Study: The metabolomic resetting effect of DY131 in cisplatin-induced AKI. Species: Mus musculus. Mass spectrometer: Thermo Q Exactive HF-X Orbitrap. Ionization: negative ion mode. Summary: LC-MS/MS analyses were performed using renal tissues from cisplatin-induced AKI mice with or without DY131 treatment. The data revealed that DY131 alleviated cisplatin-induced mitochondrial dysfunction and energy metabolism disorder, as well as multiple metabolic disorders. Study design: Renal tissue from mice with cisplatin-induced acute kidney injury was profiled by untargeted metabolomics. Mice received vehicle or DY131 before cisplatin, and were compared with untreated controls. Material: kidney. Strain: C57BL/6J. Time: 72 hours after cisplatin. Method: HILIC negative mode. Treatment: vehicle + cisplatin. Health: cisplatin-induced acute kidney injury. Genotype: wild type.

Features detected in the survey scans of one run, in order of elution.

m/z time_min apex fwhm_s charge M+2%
248.972 7.38 1.5e4 8 - -
303.232 7.38 1.5e4 19 - -
270.938 7.38 1.2e4 7 - -
573.076 7.39 1.0e5 4 - -
135.028 7.39 4.4e4 15 - -
338.000 7.39 3.2e4 7 - -
253.217 7.39 2.2e4 23 - -
164.034 7.39 1.8e4 15 - -
242.936 7.39 1.8e4 5 - -
170.045 7.39 9.2e3 7 - -
580.046 7.41 7.1e4 4 - -
145.049 7.41 3.0e4 10 - -
506.102 7.41 2.7e4 10 - -
403.555 7.42 7.3e4 4 - -
180.062 7.42 6.0e4 8 - -
498.042 7.42 5.2e4 8 - -
458.048 7.42 3.9e4 4 - -
300.109 7.42 2.7e4 6 - -
140.034 7.42 2.2e4 15 - -
241.217 7.42 1.4e4 19 - -
237.091 7.42 1.1e4 7 - -
191.019 7.44 6.2e4 20 - -
82.953 7.44 5.5e4 18 - -
353.015 7.44 1.7e4 4 - -
356.109 7.46 2.4e5 4 - -
283.104 7.46 9.9e4 4 - -
516.052 7.46 9.3e4 8 1 -
172.957 7.46 7.9e4 32 - -
194.905 7.46 6.2e4 10 - -
497.022 7.46 2.8e4 3 - -
233.154 7.46 1.9e4 9 - -
235.953 7.46 1.8e4 4 - -
234.872 7.46 1.1e4 4 - -
241.022 7.47 1.5e5 6 - -
546.063 7.47 5.5e4 8 - -
528.052 7.47 4.5e4 10 - -
293.176 7.47 2.5e4 28 - -
240.870 7.47 2.0e4 7 - -
306.856 7.47 1.7e4 9 - -
242.006 7.47 1.5e4 9 - -
557.079 7.49 8.4e4 4 - -
188.019 7.49 7.9e4 5 - -
483.043 7.49 3.2e4 5 - -
284.267 7.49 1.8e4 24 - -
311.855 7.49 1.4e4 10 - -
196.001 7.49 1.4e4 10 - -
127.896 7.49 1.4e4 8 - -
186.113 7.49 1.2e4 5 - -
501.053 7.50 8.5e4 4 - -
319.009 7.50 7.0e4 5 - -
253.086 7.50 6.9e4 4 - -
95.951 7.50 4.1e4 10 - -
208.001 7.50 3.3e4 4 - -
156.000 7.50 2.9e4 24 - -
218.006 7.50 1.9e4 17 - -
238.869 7.50 1.4e4 9 - -
314.857 7.50 1.1e4 5 - -
422.024 7.52 7.0e4 4 - -
312.855 7.52 3.2e4 10 - -
309.856 7.52 2.9e4 10 - -
297.152 7.52 2.3e4 11 - -
251.958 7.54 2.1e5 4 - -
444.022 7.54 9.8e4 6 - -
174.003 7.54 4.7e4 3 - -
79.956 7.55 9.9e4 7 - -
328.941 7.55 7.5e4 8 - -
157.122 7.55 6.1e4 10 - -
168.102 7.55 2.6e4 23 - -
176.916 7.57 2.8e5 4 - -
195.926 7.57 1.6e5 4 - -
496.073 7.57 1.2e5 5 - -
336.036 7.57 7.1e4 5 - -
168.990 7.57 7.1e4 7 - -
287.017 7.57 6.3e4 6 - -
336.859 7.57 5.3e4 5 - -
232.882 7.57 4.8e4 7 - -
248.983 7.57 4.5e4 14 - -
175.936 7.58 5.3e4 8 - -
105.018 7.58 4.1e4 60 - -
91.029 7.58 2.5e4 102 - -
266.957 7.60 1.0e5 7 - -
135.044 7.60 4.6e4 27 - -
430.038 7.61 2.6e5 4 - -
540.054 7.61 1.3e5 3 - -
261.001 7.61 8.5e4 12 - -
359.050 7.61 5.7e4 6 - -
662.101 7.61 5.5e4 4 - -
254.958 7.63 1.2e5 6 - -
343.020 7.63 5.9e4 11 - -
242.006 7.63 5.0e4 17 - -
296.914 7.63 5.0e4 6 - -
238.905 7.63 4.1e4 4 - -
322.044 7.63 3.4e4 7 - -
185.081 7.63 3.4e4 9 - -
184.001 7.63 3.0e4 8 - -
280.236 7.63 2.2e4 8 - -
303.232 7.63 1.7e4 10 - -
333.058 7.65 2.0e5 4 - -
278.967 7.65 8.9e4 6 - -
310.993 7.65 7.8e4 9 - -
338.934 7.65 4.8e4 6 - -
158.909 7.65 2.6e4 46 - -
260.088 7.66 4.5e4 4 - -
382.550 7.66 2.0e4 14 - -
199.169 7.66 1.6e4 6 - -
326.978 7.68 1.1e5 5 - -
383.012 7.68 7.7e4 5 - -
296.007 7.68 4.4e4 4 - -
336.023 7.68 3.0e4 4 - -
420.996 7.69 2.3e5 4 - -
463.015 7.69 2.9e4 6 - -
419.541 7.69 2.5e4 17 - -
373.066 7.69 1.4e4 7 - -
398.015 7.71 9.6e4 8 - -
372.023 7.71 7.5e4 4 - -
212.056 7.71 3.7e4 4 - -
176.034 7.71 3.3e4 18 - -
160.910 7.71 1.9e4 23 - -
446.071 7.72 2.6e5 5 - -
361.066 7.72 2.4e5 6 - -
464.080 7.72 1.2e5 5 - -
256.045 7.72 6.8e4 4 - -
383.119 7.72 5.2e4 4 - -
642.154 7.72 4.1e4 4 - -
196.001 7.72 3.6e4 8 - -
443.139 7.72 3.5e4 9 - -
295.227 7.72 1.7e4 5 - -
203.022 7.72 1.5e4 12 - -
487.099 7.74 1.9e5 4 - -
520.118 7.74 1.3e5 4 - -
484.027 7.74 1.1e5 4 - -
317.099 7.74 7.5e4 4 - -
325.034 7.74 4.8e4 5 - -
367.027 7.74 4.7e4 10 - -
311.855 7.74 2.4e4 11 - -
246.985 7.74 2.3e4 10 - -
193.038 7.74 2.1e4 13 - -
298.070 7.76 2.2e5 4 - -
621.083 7.76 1.0e5 4 - -
226.995 7.76 5.4e4 15 - -
603.074 7.76 4.5e4 5 - -
243.038 7.76 4.2e4 5 - -
330.996 7.76 3.3e4 11 - -
195.050 7.76 3.3e4 12 - -
210.972 7.76 2.9e4 4 - -
287.953 7.76 2.5e4 11 - -
140.034 7.76 2.4e4 11 - -
293.175 7.76 1.9e4 23 - -
360.083 7.76 1.8e4 5 - -
244.022 7.77 7.8e4 11 - -
401.050 7.77 4.5e4 4 - -
521.100 7.77 3.9e4 6 - -
310.854 7.77 3.8e4 17 - -
306.856 7.77 3.1e4 18 - -
257.006 7.77 2.5e4 12 - -
378.026 7.77 2.1e4 5 - -
303.083 7.79 8.5e4 4 - -
369.021 7.79 3.7e4 8 - -
270.002 7.79 3.6e4 7 - -
455.046 7.79 2.9e4 6 - -
162.055 7.79 2.3e4 27 - -
160.060 7.79 2.3e4 18 - -
92.024 7.79 1.9e4 16 - -
192.066 7.79 1.5e4 11 - -
104.034 7.79 1.5e4 8 - -
476.094 7.79 1.4e4 6 - -
209.012 7.80 1.2e5 4 - -
356.098 7.80 7.3e4 5 - -
309.856 7.80 3.6e4 11 - -
659.058 7.80 3.4e4 4 - -
415.989 7.80 2.9e4 11 - -
284.267 7.80 2.1e4 8 - -
445.053 7.82 2.8e5 3 - -
378.994 7.82 5.7e4 3 - -
243.027 7.82 4.5e4 4 - -
359.109 7.82 2.7e4 5 - -
308.854 7.82 2.4e4 9 - -
86.023 7.82 2.0e4 7 - -
210.991 7.83 1.9e5 4 - -
288.949 7.83 9.8e4 14 - -
332.109 7.83 6.9e4 4 - -
497.023 7.83 3.5e4 11 - -
289.067 7.85 2.6e5 4 - -
271.057 7.85 1.2e5 4 - -
199.001 7.85 1.1e5 8 - -
338.039 7.85 8.0e4 6 - -
194.905 7.85 6.4e4 5 - -
312.855 7.85 4.8e4 16 - -
257.114 7.85 3.4e4 4 - -
311.001 7.87 1.3e5 5 - -
384.033 7.87 9.4e4 5 - -
344.028 7.87 8.2e4 5 - -
339.032 7.87 5.3e4 5 - -
166.983 7.87 4.4e4 7 - -
387.035 7.87 2.8e4 4 - -
231.027 7.87 2.5e4 8 - -
104.042 7.87 1.5e4 16 - -
168.990 7.88 1.5e5 6 - -
266.958 7.90 1.1e5 7 - -
661.073 7.91 9.1e4 5 - -
236.947 7.91 8.9e4 9 - -
271.999 7.91 5.9e4 7 - -
330.033 7.91 4.4e4 4 - -
297.152 7.91 3.5e4 17 - -
252.017 7.91 1.9e4 11 - -
195.991 7.93 2.5e5 3 - -
98.955 7.93 2.2e5 10 - -
406.050 7.93 5.6e4 4 - -
446.070 7.93 5.2e4 4 - -
368.002 7.93 4.2e4 6 - -
412.883 7.93 3.8e4 8 - -
512.822 7.93 3.3e4 6 - -
184.001 7.93 2.8e4 8 - -
174.946 7.95 2.1e5 22 - -
292.922 7.95 1.0e5 8 - -
254.913 7.95 9.8e4 9 - -
414.846 7.95 9.2e4 8 - -
334.879 7.95 7.9e4 8 - -
102.055 7.95 4.0e4 17 - -
476.080 7.95 3.0e4 7 - -
436.828 7.95 2.4e4 6 - -
186.113 7.95 1.6e4 16 - -
181.985 7.95 1.5e4 11 - -
183.004 7.95 1.3e4 6 - -
146.045 7.96 2.5e5 5 - -
145.013 7.96 2.3e5 4 - -
259.022 7.96 9.8e4 8 - -
190.035 7.96 7.0e4 5 - -
314.905 7.96 7.0e4 9 - -
278.949 7.96 2.5e4 6 - -
336.887 7.96 2.4e4 8 - -
499.039 7.96 2.0e4 4 - -
322.044 7.98 2.3e5 6 - -
196.894 7.98 1.8e5 10 - -
294.962 7.98 1.1e5 5 - -
234.941 7.98 7.8e4 6 - -
177.039 7.98 2.5e4 7 - -
150.055 7.98 1.7e4 21 - -
223.986 7.99 1.0e5 6 - -
158.924 7.99 4.0e4 9 - -
460.063 7.99 2.9e4 5 - -
85.003 8.01 6.8e4 57 - -
95.951 8.01 6.1e4 41 - -
320.989 8.01 5.6e4 5 - -
298.033 8.01 1.9e4 4 - -
242.990 8.03 2.1e5 4 - -
132.029 8.03 1.9e5 4 - -
438.020 8.03 1.6e5 4 - -
204.014 8.03 1.5e5 4 - -
384.034 8.03 9.8e4 4 - -
360.035 8.04 7.1e4 6 - -
261.073 8.04 4.1e4 9 - -
322.957 8.06 2.3e5 4 - -
362.051 8.06 1.9e5 5 - -
340.968 8.06 8.4e4 5 - -
114.018 8.06 5.7e4 40 - -
153.006 8.06 4.8e4 4 - -
237.988 8.07 2.7e5 7 - -
281.031 8.07 8.8e4 5 - -
292.947 8.07 8.4e4 6 - -
259.970 8.07 6.7e4 9 - -
325.082 8.07 4.2e4 4 - -
159.065 8.07 4.0e4 30 - -
176.034 8.07 4.0e4 22 - -
357.947 8.07 2.8e4 9 - -
80.962 8.07 2.8e4 15 - -
164.034 8.07 2.5e4 21 - -
224.980 8.09 7.2e4 4 - -
370.924 8.09 6.5e4 5 - -
247.056 8.09 6.2e4 5 - -
214.941 8.09 6.0e4 13 - -
217.988 8.09 4.3e4 8 - -
268.970 8.09 3.8e4 5 - -
289.033 8.09 3.4e4 4 - -
326.989 8.09 3.2e4 7 - -
205.034 8.10 2.0e4 11 - -
232.952 8.12 1.9e5 12 - -
233.957 8.12 1.4e5 6 - -
211.000 8.12 7.1e4 5 - -
303.130 8.12 6.4e4 4 - -
644.145 8.12 5.2e4 4 - -
114.055 8.12 5.1e4 11 - -
337.055 8.12 4.6e4 4 - -
442.017 8.12 3.2e4 6 - -
219.977 8.12 2.9e4 17 - -
318.094 8.12 2.7e4 6 - -
269.212 8.12 2.2e4 18 - -
177.039 8.12 1.9e4 7 - -
312.918 8.13 6.6e4 11 - -
266.053 8.13 4.4e4 4 - -
626.135 8.13 3.1e4 5 - -
173.081 8.13 3.0e4 8 - -
290.099 8.15 9.6e4 4 - -
392.963 8.17 2.9e4 4 - -
263.967 8.17 2.3e4 7 - -
462.065 8.18 2.4e5 4 - -
577.009 8.18 8.5e4 4 - -
337.007 8.18 2.6e4 4 - -
282.953 8.18 1.8e4 7 - -
350.951 8.20 1.6e5 4 - -
403.147 8.20 8.4e4 4 - -
306.962 8.20 7.9e4 6 - -
292.994 8.20 5.1e4 7 - -
236.902 8.20 4.9e4 6 - -
198.917 8.20 2.6e4 13 - -
218.946 8.21 1.3e5 7 - -
441.032 8.21 1.2e5 6 - -
196.894 8.21 9.0e4 5 - -
423.022 8.21 4.0e4 7 - -
402.995 8.21 3.8e4 5 - -
334.880 8.21 3.2e4 9 - -
439.017 8.21 3.1e4 12 - -
212.980 8.21 2.1e4 8 - -
199.169 8.21 1.6e4 21 - -
368.059 8.24 1.3e5 7 1 -
274.140 8.24 3.2e4 8 - -
398.053 8.26 6.7e4 4 - -
118.040 8.26 2.4e4 10 - -
250.144 8.26 2.0e4 19 - -
160.039 8.26 2.0e4 13 - -
202.025 8.26 1.4e4 6 - -
400.028 8.28 1.6e5 5 - -
475.060 8.28 5.5e4 5 - -
280.035 8.29 1.7e5 7 - -
122.984 8.29 8.7e4 7 - -
293.176 8.29 2.5e4 13 - -
415.989 8.29 2.4e4 8 - -
323.077 8.29 1.5e4 4 - -
306.857 8.29 1.3e4 7 - -
312.171 8.29 1.2e4 6 - -
425.080 8.31 3.8e4 6 - -
173.081 8.31 2.9e4 6 - -
198.983 8.31 2.4e4 7 - -
378.012 8.31 2.1e4 7 - -
248.973 8.31 1.5e4 22 - -
189.003 8.32 1.5e5 5 - -
156.990 8.32 8.9e4 114 - -
160.910 8.32 2.0e4 20 - -
253.217 8.32 2.0e4 12 - -
207.050 8.32 1.7e4 18 - -
259.022 8.34 1.1e5 8 - -
469.026 8.34 3.4e4 4 - -
217.943 8.35 9.1e4 5 - -
413.023 8.35 6.1e4 4 - -
284.267 8.35 2.2e4 7 - -
205.034 8.35 1.5e4 7 - -
303.232 8.35 1.3e4 7 - -
460.050 8.37 7.4e4 4 - -
172.097 8.37 2.0e4 18 - -
227.201 8.37 1.4e4 16 - -
376.030 8.38 1.6e5 5 - -
406.542 8.38 7.8e4 4 - -
370.968 8.40 6.1e4 5 - -
320.062 8.40 3.7e4 3 - -
387.117 8.40 2.7e4 6 - -
264.952 8.43 3.7e4 5 - -
302.146 8.43 3.3e4 5 - -
398.012 8.45 6.3e4 3 - -
505.989 8.45 3.2e4 6 - -
226.995 8.45 2.7e4 11 - -
576.026 8.45 2.5e4 5 - -
209.975 8.45 1.6e4 5 - -
202.025 8.45 1.5e4 7 - -
259.022 8.46 1.9e5 4 - -
547.999 8.46 6.8e4 5 - -
458.011 8.46 1.3e4 6 - -
356.989 8.46 1.2e4 5 - -
408.957 8.48 5.3e4 4 - -
312.918 8.48 5.3e4 8 - -
212.980 8.49 1.9e4 19 - -
274.140 8.51 4.1e4 4 - -
177.039 8.51 2.3e4 21 - -
353.002 8.52 1.1e5 4 - -
377.013 8.52 5.1e4 5 - -
209.030 8.52 2.7e4 75 - -
186.112 8.52 1.1e4 8 - -
230.529 8.56 7.6e4 4 - -
462.065 8.56 7.6e4 5 - -
476.044 8.57 1.7e5 4 - -
241.059 8.57 6.7e4 14 - -
314.880 8.57 2.7e4 16 - -
414.007 8.60 1.8e5 3 - -
432.017 8.60 1.0e5 3 - -
392.071 8.60 7.5e4 5 - -
426.022 8.60 4.9e4 14 - -
563.992 8.60 4.9e4 3 - -
455.995 8.60 2.7e4 5 - -
134.893 8.60 2.2e4 19 - -
265.074 8.60 1.1e4 12 - -
325.992 8.62 4.4e4 4 - -
218.006 8.62 2.6e4 27 - -
295.227 8.62 9.7e3 10 - -
269.212 8.64 1.5e4 15 - -
282.251 8.64 1.3e4 10 - -
334.880 8.67 3.3e4 30 - -
108.044 8.68 1.9e4 11 - -
292.923 8.68 1.6e4 7 - -
196.894 8.70 1.4e5 30 - -
172.097 8.70 1.8e4 12 - -
429.018 8.73 4.6e4 6 - -
